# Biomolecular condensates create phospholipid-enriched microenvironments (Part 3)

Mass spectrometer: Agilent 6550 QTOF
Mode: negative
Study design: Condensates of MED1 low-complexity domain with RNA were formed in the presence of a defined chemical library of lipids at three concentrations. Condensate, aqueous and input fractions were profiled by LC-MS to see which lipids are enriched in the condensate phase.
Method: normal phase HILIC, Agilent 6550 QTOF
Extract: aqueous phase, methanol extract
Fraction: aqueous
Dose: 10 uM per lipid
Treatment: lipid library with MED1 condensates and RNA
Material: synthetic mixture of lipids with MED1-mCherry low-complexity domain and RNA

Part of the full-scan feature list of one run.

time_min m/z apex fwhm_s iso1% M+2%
26.98 180.991 1.0e4 97 - -
26.99 202.999 1.0e4 10 - -
27.01 942.211 1.0e4 36 - -
27.01 223.010 9.6e3 17 - -
27.02 275.056 1.2e4 84 - -
27.06 145.014 1.1e4 72 - -
27.07 234.082 1.1e4 19 - -
27.09 294.984 1.3e4 143 - -
27.09 636.085 1.0e4 25 - -
27.11 226.992 1.5e4 44 - -
27.14 209.154 1.2e4 97 - -
27.16 177.016 1.9e4 167 - -
27.16 205.025 1.1e4 15 - -
27.19 75.009 1.9e4 173 - -
27.21 212.981 1.2e4 11 - -
27.22 115.076 1.2e4 98 - -
27.24 355.026 1.0e4 8 - -
27.24 164.041 1.0e4 9 - -
27.32 208.995 1.1e4 12 - -
27.36 297.170 1.1e4 13 - -
27.41 636.084 1.1e4 9 - -
27.41 209.154 1.1e4 11 - -
27.42 942.212 1.1e4 23 - -
27.42 347.003 1.1e4 6 - -
27.54 373.009 1.2e4 27 - -
27.59 133.010 1.5e4 132 - -
27.62 326.993 1.3e4 114 - -
27.62 157.088 1.3e4 122 - -
27.64 197.081 1.3e4 9 - -
27.64 202.998 1.1e4 11 - -
27.74 295.155 1.3e4 155 - -
27.75 226.992 1.7e4 78 - -
27.75 266.018 1.3e4 4 - -
27.77 636.085 1.2e4 10 - -
27.77 275.056 1.2e4 28 - -
27.79 289.242 1.4e4 7 - -
27.87 129.092 1.6e4 142 - -
27.87 141.092 1.1e4 10 - -
27.89 130.994 1.8e4 7 - -
27.89 42.002 1.2e4 15 - -
27.90 185.155 1.4e4 139 - -
27.98 239.032 1.6e4 178 - -
27.98 197.081 1.2e4 9 - -
28.02 373.009 1.2e4 7 - -
28.02 231.050 1.1e4 12 - -
28.05 256.236 1.3e4 35 - -
28.12 636.084 1.2e4 13 - -
28.18 294.985 1.3e4 7 - -
28.20 289.246 1.5e4 14 - -
28.22 265.180 1.3e4 12 - -
28.30 972.139 1.3e4 95 - -
28.30 296.009 1.2e4 9 - -
28.33 179.071 1.2e4 6 - -
28.35 174.039 1.6e4 11 - -
28.38 257.139 1.5e4 173 - -
28.40 265.180 1.5e4 10 - -
28.40 133.010 1.3e4 11 - -
28.41 177.013 1.7e4 11 - -
28.41 252.998 1.7e4 181 - -
28.45 326.991 1.3e4 8 - -
28.50 194.090 1.4e4 13 - -
28.53 341.008 1.3e4 8 - -
28.56 174.039 1.6e4 11 - -
28.56 131.071 1.6e4 23 - -
28.71 345.999 1.4e4 16 - -
28.75 289.253 1.7e4 6 - -
28.76 295.155 1.3e4 12 - -
28.80 173.027 1.4e4 20 - -
28.80 252.133 1.4e4 7 - -
28.83 177.016 1.8e4 8 - -
28.88 429.211 1.4e4 7 - -
